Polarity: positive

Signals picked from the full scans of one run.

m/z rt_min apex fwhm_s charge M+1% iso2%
555.562 16.27 2.4e1 6 - - -
243.886 16.27 2.3e1 3 - - -
684.636 16.27 2.3e1 3 - - -
633.599 16.28 4.1e1 6 - - -
534.496 16.28 3.3e1 5 - - -
659.598 16.28 3.2e1 5 - - -
532.465 16.28 2.6e1 3 - - -
698.638 16.28 2.5e1 6 - - -
597.599 16.28 2.4e1 4 - - -
145.957 16.28 1.7e1 4 - - -
568.564 16.29 5.7e1 3 - - -
587.523 16.29 3.2e1 6 - - -
313.239 16.29 2.1e1 3 - - -
445.313 16.29 1.8e1 3 - - -
628.193 16.30 5.8e1 2 - - -
562.521 16.30 5.4e1 7 - - -
710.629 16.30 2.5e1 5 - - -
640.560 16.30 2.0e1 4 - - -
355.279 16.30 1.4e1 6 - - -
623.615 16.30 5.5e1 13 - - -
621.604 16.30 4.9e1 10 - - -
538.530 16.30 4.8e1 6 - - -
644.200 16.30 2.4e1 2 - - -
521.456 16.30 2.3e1 5 - - -
665.436 16.30 1.6e1 4 - - -
596.602 16.31 5.6e1 12 - - -
579.553 16.31 4.8e1 3 - - -
548.499 16.31 4.3e1 4 - - -
615.546 16.31 3.3e1 5 - - -
690.678 16.31 3.2e1 6 - - -
643.192 16.31 2.6e1 4 - - -
141.984 16.31 2.2e1 11 - - -
693.666 16.31 2.2e1 4 - - -
615.556 16.32 3.0e1 6 - - -
429.307 16.32 2.7e1 5 - - -
703.555 16.32 2.0e1 4 - - -
113.015 16.32 1.4e1 6 - - -
711.654 16.32 1.3e1 3 - - -
636.631 16.33 6.2e1 16 - - -
614.533 16.33 4.7e1 8 - - -
143.962 16.33 3.6e1 8 - - -
520.472 16.33 2.4e1 6 - - -
632.605 16.34 6.2e1 4 - - -
552.541 16.34 6.1e1 15 - - -
618.586 16.34 6.0e1 9 - - -
601.518 16.34 3.8e1 9 - - -
617.564 16.34 3.7e1 8 - - -
535.494 16.34 2.5e1 5 - - -
571.466 16.34 2.4e1 5 - - -
558.492 16.34 2.4e1 13 - - -
424.355 16.34 2.3e1 6 - - -
622.616 16.35 5.7e1 5 - - -
692.683 16.35 3.0e1 3 - - -
103.958 16.35 2.7e1 13 - - -
243.885 16.35 2.6e1 5 - - -
527.421 16.35 1.6e1 5 - - -
608.596 16.35 6.3e1 4 - - -
554.555 16.35 5.7e1 14 - - -
624.632 16.35 5.2e1 6 - - -
652.660 16.35 4.3e1 5 - - -
663.644 16.35 3.9e1 5 - - -
575.521 16.35 3.6e1 10 - - -
589.529 16.35 3.2e1 8 - - -
588.535 16.36 4.3e1 8 - - -
586.525 16.36 2.8e1 5 - - -
556.567 16.36 2.4e1 6 - - -
102.126 16.36 2.1e1 6 - - -
506.466 16.36 2.0e1 5 - - -
544.462 16.36 1.7e1 4 - - -
186.978 16.36 1.7e1 6 - - -
521.480 16.36 1.6e1 4 - - -
581.574 16.37 3.9e1 9 - - -
641.544 16.37 2.6e1 4 - - -
592.563 16.38 6.6e1 6 - - -
538.522 16.38 5.4e1 6 - - -
644.596 16.38 4.6e1 8 - - -
548.514 16.38 3.7e1 12 - - -
522.491 16.38 3.5e1 8 - - -
647.625 16.38 3.4e1 5 - - -
537.516 16.38 3.2e1 14 - - -
549.514 16.38 2.6e1 9 - - -
689.665 16.38 1.9e1 4 - - -
371.272 16.38 1.8e1 5 - - -
648.631 16.39 6.2e1 8 - - -
564.532 16.39 5.5e1 4 - - -
662.641 16.39 5.1e1 10 - - -
399.309 16.39 3.3e1 5 - - -
927.239 16.39 2.1e1 10 - - -
149.029 16.39 1.3e1 4 - - -
526.527 16.40 4.5e1 4 - - -
512.510 16.40 3.1e1 4 - - -
443.329 16.40 2.5e1 5 - - -
568.459 16.40 1.4e1 4 - - -
184.989 16.41 3.9e1 8 - - -
635.620 16.41 3.8e1 9 - - -
313.238 16.41 3.0e1 11 - - -
585.489 16.41 2.3e1 5 - - -
112.083 16.41 2.2e1 9 - - -
687.654 16.41 2.0e1 5 - - -
669.588 16.41 1.9e1 5 - - -
